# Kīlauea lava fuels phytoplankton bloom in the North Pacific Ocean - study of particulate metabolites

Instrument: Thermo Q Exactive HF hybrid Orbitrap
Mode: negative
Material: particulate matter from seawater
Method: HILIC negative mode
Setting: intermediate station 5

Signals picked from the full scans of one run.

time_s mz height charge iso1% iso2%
670 224.9185 9.8e4 - - -
670 242.0801 9.5e4 - - -
670 171.0058 9.2e4 - - -
670 212.9357 4.1e4 - - -
670 211.2819 3.3e4 - - -
671 292.0727 8.2e4 - - -
671 72.9919 5.5e4 - - -
672 61.1146 2.3e5 - - -
672 153.9476 1.0e5 - - -
672 270.0661 7.0e4 - - -
672 135.0059 5.8e4 - - -
673 210.9381 1.5e5 - - -
673 117.0911 4.4e4 - - -
673 136.9571 4.3e4 - - -
674 150.9586 8.0e4 - - -
674 211.9389 5.8e4 - - -
675 311.3987 5.4e4 - - -
675 226.9156 5.1e4 - - -
675 283.6297 4.3e4 - - -
676 176.9562 6.0e4 - - -
679 61.0101 6.8e4 - - -
679 121.9546 6.2e4 - - -
679 112.9981 5.3e4 - - -
679 284.2682 4.8e4 - - -
679 136.9785 3.6e4 - - -
680 60.8695 2.4e5 - - -
680 129.0911 6.7e4 - - -
680 404.5596 6.2e4 - - -
680 119.0373 4.0e4 - - -
681 60.9729 9.2e4 - - -
681 227.6882 7.8e4 - - -
681 60.9791 7.5e4 - - -
682 175.0609 6.4e4 - - -
684 101.0233 9.8e4 - - -
684 137.9396 5.5e4 - - -
684 112.9845 5.3e4 - - -
685 114.9352 2.6e5 - - -
685 127.0503 9.2e4 - - -
685 60.9571 1.2e5 - - -
685 167.8360 1.1e5 - - -
